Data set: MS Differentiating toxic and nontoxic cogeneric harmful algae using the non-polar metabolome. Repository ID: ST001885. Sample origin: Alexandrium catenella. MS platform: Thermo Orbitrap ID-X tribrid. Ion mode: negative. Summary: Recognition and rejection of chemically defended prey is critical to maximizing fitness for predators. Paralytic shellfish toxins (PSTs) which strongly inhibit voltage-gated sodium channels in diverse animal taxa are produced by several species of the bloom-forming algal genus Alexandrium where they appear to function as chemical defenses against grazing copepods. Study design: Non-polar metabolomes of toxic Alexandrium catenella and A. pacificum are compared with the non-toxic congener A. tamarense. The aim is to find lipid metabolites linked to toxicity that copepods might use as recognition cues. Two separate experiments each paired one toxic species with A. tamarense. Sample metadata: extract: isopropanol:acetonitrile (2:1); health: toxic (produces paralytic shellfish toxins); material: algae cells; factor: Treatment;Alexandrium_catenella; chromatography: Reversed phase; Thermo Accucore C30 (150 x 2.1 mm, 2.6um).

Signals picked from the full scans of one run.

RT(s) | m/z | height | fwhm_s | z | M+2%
50 | 333.134 | 1.5e5 | 13 | - | -
50 | 193.090 | 1.5e5 | 7 | - | -
50 | 349.165 | 1.4e5 | 9 | - | -
50 | 471.243 | 1.4e5 | 6 | - | -
50 | 335.127 | 1.3e5 | 7 | - | -
50 | 763.310 | 1.3e5 | 8 | - | -
50 | 503.170 | 1.3e5 | 7 | - | -
50 | 399.158 | 1.2e5 | 7 | - | -
50 | 431.185 | 1.2e5 | 5 | - | -
50 | 553.163 | 1.2e5 | 2 | - | -
50 | 319.119 | 1.2e5 | 8 | - | -
50 | 379.140 | 1.1e5 | 7 | - | -
50 | 417.169 | 1.1e5 | 4 | - | -
50 | 413.137 | 1.1e5 | 7 | - | -
50 | 193.087 | 1.1e5 | 17 | - | -
50 | 527.165 | 1.0e5 | 6 | - | -
50 | 292.119 | 1.0e5 | 4 | - | -
50 | 1792.538 | 9.2e4 | 4 | - | -
50 | 275.960 | 9.1e4 | 8 | - | -
50 | 333.092 | 9.1e4 | 8 | - | -
50 | 749.328 | 8.9e4 | 11 | - | -
50 | 519.201 | 8.8e4 | 2 | - | -
50 | 311.150 | 4.7e5 | 7 | - | -
50 | 343.131 | 4.7e5 | 6 | 1 | -
50 | 173.030 | 4.0e5 | 11 | - | -
50 | 337.166 | 3.5e5 | 6 | - | -
50 | 757.344 | 2.8e5 | 7 | 1 | -
50 | 419.148 | 2.8e5 | 4 | - | -
50 | 319.155 | 2.7e5 | 11 | - | -
50 | 249.114 | 2.2e5 | 8 | - | -
50 | 361.165 | 2.1e5 | 10 | - | -
50 | 401.137 | 1.9e5 | 6 | - | -
50 | 355.139 | 1.9e5 | 9 | - | -
50 | 241.109 | 1.8e5 | 8 | - | -
50 | 349.142 | 1.6e5 | 7 | - | -
50 | 499.175 | 1.6e5 | 8 | - | -
50 | 367.176 | 1.6e5 | 11 | - | -
50 | 773.339 | 1.6e5 | 8 | - | -
50 | 498.339 | 1.6e5 | 8 | - | -
50 | 200.999 | 1.5e5 | 10 | - | -
50 | 779.305 | 1.5e5 | 6 | - | -
50 | 775.355 | 1.4e5 | 5 | - | -
50 | 187.098 | 1.4e5 | 10 | - | -
50 | 441.133 | 1.4e5 | 8 | - | -
50 | 417.132 | 1.4e5 | 4 | - | -
50 | 475.175 | 1.4e5 | 3 | - | -
50 | 473.195 | 1.4e5 | 8 | - | -
50 | 405.088 | 1.4e5 | 5 | - | -
50 | 241.758 | 1.3e5 | 3 | - | -
50 | 409.187 | 1.3e5 | 8 | - | -
50 | 323.090 | 1.3e5 | 7 | - | -
50 | 379.153 | 1.3e5 | 7 | - | -
50 | 447.180 | 1.3e5 | 7 | - | -
50 | 449.182 | 1.2e5 | 9 | - | -
50 | 503.206 | 1.2e5 | 6 | - | -
50 | 317.116 | 1.1e5 | 8 | - | -
50 | 384.250 | 1.1e5 | 8 | - | -
50 | 165.055 | 1.0e5 | 11 | - | -
50 | 237.077 | 1.0e5 | 6 | - | -
50 | 773.376 | 1.0e5 | 8 | - | -
50 | 293.103 | 9.9e4 | 9 | - | -
50 | 367.153 | 9.7e4 | 4 | - | -
50 | 211.098 | 9.7e4 | 11 | - | -
50 | 743.329 | 9.7e4 | 10 | - | -
50 | 431.139 | 9.3e4 | 9 | - | -
50 | 520.150 | 8.9e4 | 6 | - | -
50 | 409.151 | 8.8e4 | 8 | - | -
50 | 407.171 | 8.7e4 | 8 | - | -
51 | 353.160 | 3.6e5 | 9 | - | -
51 | 335.150 | 3.6e5 | 8 | - | -
51 | 229.091 | 2.5e5 | 8 | - | -
51 | 209.085 | 2.2e5 | 7 | - | -
51 | 353.137 | 2.0e5 | 7 | - | -
51 | 301.085 | 1.9e5 | 6 | - | -
51 | 321.134 | 1.6e5 | 8 | - | -
51 | 535.152 | 1.4e5 | 6 | - | -
51 | 441.169 | 1.4e5 | 8 | - | -
51 | 537.150 | 1.4e5 | 5 | - | -
51 | 405.169 | 1.3e5 | 6 | - | -
51 | 481.209 | 1.3e5 | 9 | - | -
51 | 187.083 | 1.3e5 | 12 | - | -
51 | 395.171 | 1.2e5 | 9 | - | -
51 | 209.082 | 1.2e5 | 8 | - | -
51 | 155.071 | 1.1e5 | 11 | - | -
51 | 435.179 | 1.1e5 | 4 | - | -
51 | 375.139 | 1.0e5 | 6 | - | -
51 | 375.145 | 1.0e5 | 8 | - | -
51 | 487.211 | 9.1e4 | 3 | - | -
51 | 761.295 | 9.0e4 | 5 | - | -
51 | 251.093 | 8.8e4 | 12 | - | -
51 | 433.200 | 8.8e4 | 4 | - | -
51 | 193.816 | 5.6e5 | 7 | - | -
51 | 741.349 | 4.0e5 | 9 | 1 | -
51 | 415.153 | 2.8e5 | 8 | - | -
51 | 393.132 | 2.7e5 | 7 | - | -
51 | 287.114 | 2.3e5 | 9 | - | -
51 | 459.180 | 1.9e5 | 7 | - | -
51 | 483.149 | 1.8e5 | 8 | - | -
51 | 225.113 | 1.8e5 | 7 | - | -
51 | 331.122 | 1.8e5 | 8 | - | -
51 | 213.113 | 1.6e5 | 8 | - | -
51 | 449.159 | 1.5e5 | 7 | - | -
51 | 357.147 | 1.4e5 | 6 | - | -
51 | 409.100 | 1.4e5 | 3 | - | -
51 | 432.152 | 1.3e5 | 6 | - | -
51 | 777.326 | 1.3e5 | 3 | - | -
51 | 421.187 | 1.2e5 | 10 | - | -
51 | 417.150 | 1.2e5 | 7 | - | -
51 | 505.186 | 1.2e5 | 8 | - | -
51 | 239.093 | 1.2e5 | 13 | - | -
51 | 371.171 | 1.2e5 | 8 | - | -
51 | 255.114 | 1.1e5 | 6 | - | -
51 | 269.104 | 1.1e5 | 7 | - | -
51 | 711.339 | 1.1e5 | 4 | - | -
51 | 437.182 | 1.1e5 | 7 | - | -
51 | 697.315 | 1.0e5 | 7 | - | -
51 | 433.187 | 1.0e5 | 9 | - | -
51 | 261.114 | 1.0e5 | 11 | - | -
51 | 301.145 | 1.0e5 | 16 | - | -
51 | 427.171 | 9.1e4 | 7 | - | -
51 | 217.087 | 8.9e4 | 3 | - | -
52 | 359.150 | 5.0e5 | 8 | 1 | -
52 | 357.155 | 1.9e5 | 6 | - | -
52 | 275.129 | 1.8e5 | 8 | - | -
52 | 435.203 | 1.8e5 | 8 | - | -
52 | 405.156 | 1.8e5 | 6 | - | -
52 | 439.174 | 1.6e5 | 8 | - | -
52 | 321.092 | 1.5e5 | 9 | - | -
52 | 255.124 | 1.4e5 | 8 | - | -
52 | 383.171 | 1.4e5 | 11 | - | -
52 | 164.839 | 1.4e5 | 7 | - | -
52 | 477.190 | 1.3e5 | 8 | - | -
52 | 162.842 | 1.1e5 | 4 | - | -
52 | 265.145 | 9.9e4 | 12 | - | -
52 | 699.331 | 9.6e4 | 7 | - | -
52 | 479.229 | 9.2e4 | 8 | - | -
53 | 352.140 | 3.8e5 | 7 | - | -
53 | 663.354 | 2.4e5 | 6 | - | -
53 | 381.132 | 2.0e5 | 8 | - | -
53 | 493.185 | 2.0e5 | 7 | - | -
53 | 235.098 | 1.8e5 | 8 | - | -
53 | 169.087 | 1.7e5 | 8 | - | -
53 | 463.175 | 1.5e5 | 8 | - | -
53 | 423.203 | 1.4e5 | 9 | - | -
53 | 715.325 | 1.4e5 | 4 | - | -
53 | 281.140 | 1.2e5 | 6 | - | -
53 | 733.329 | 1.1e5 | 9 | - | -
53 | 455.193 | 1.1e5 | 7 | - | -
53 | 491.206 | 1.0e5 | 3 | - | -
53 | 449.195 | 1.0e5 | 6 | - | -
53 | 305.140 | 1.0e5 | 11 | - | -
53 | 461.151 | 9.5e4 | 6 | - | -
53 | 465.190 | 5.2e5 | 6 | - | -
53 | 319.095 | 4.1e5 | 8 | - | -
53 | 431.148 | 3.7e5 | 8 | - | -
53 | 243.124 | 3.2e5 | 5 | - | -
53 | 263.129 | 3.1e5 | 8 | - | -
53 | 291.124 | 2.3e5 | 8 | - | -
53 | 365.160 | 2.1e5 | 8 | - | -
53 | 323.150 | 2.0e5 | 11 | - | -
53 | 421.164 | 2.0e5 | 8 | - | -
53 | 221.118 | 1.9e5 | 11 | - | -
53 | 405.192 | 1.8e5 | 9 | - | -
53 | 289.145 | 1.8e5 | 7 | - | -
53 | 369.155 | 1.6e5 | 9 | - | -
53 | 1079.747 | 1.5e5 | 6 | 1 | -
53 | 277.108 | 1.5e5 | 13 | - | -
53 | 379.176 | 1.4e5 | 8 | - | -
53 | 355.176 | 1.4e5 | 6 | - | -
53 | 771.324 | 1.3e5 | 4 | - | -
53 | 439.198 | 1.2e5 | 11 | - | -
53 | 337.129 | 1.2e5 | 10 | - | -
53 | 299.150 | 1.2e5 | 7 | - | -
53 | 509.165 | 1.2e5 | 7 | - | -
53 | 693.328 | 1.2e5 | 8 | - | -
53 | 453.190 | 1.2e5 | 4 | - | -
53 | 411.166 | 1.2e5 | 8 | - | -
53 | 465.214 | 1.2e5 | 11 | - | -
53 | 397.150 | 1.1e5 | 7 | - | -
53 | 353.124 | 1.1e5 | 15 | - | -
53 | 495.182 | 1.1e5 | 4 | - | -
53 | 391.176 | 1.0e5 | 10 | - | -
53 | 413.182 | 1.0e5 | 11 | - | -
53 | 277.112 | 1.0e5 | 6 | - | -
53 | 789.334 | 9.4e4 | 9 | - | -
53 | 407.208 | 9.4e4 | 6 | - | -
53 | 473.177 | 9.4e4 | 5 | - | -
53 | 189.059 | 9.1e4 | 4 | - | -
53 | 419.208 | 9.1e4 | 16 | - | -
54 | 723.339 | 3.5e5 | 18 | - | -
54 | 293.140 | 3.3e5 | 8 | - | -
54 | 195.103 | 3.1e5 | 7 | - | -
54 | 273.125 | 2.5e5 | 7 | - | -
54 | 237.114 | 2.4e5 | 9 | - | -
54 | 677.333 | 2.3e5 | 11 | 1 | -
54 | 267.124 | 2.0e5 | 12 | - | -
54 | 377.160 | 1.7e5 | 8 | - | -
54 | 341.160 | 1.6e5 | 9 | - | -
54 | 739.370 | 1.4e5 | 20 | - | -
54 | 237.081 | 1.2e5 | 8 | - | -
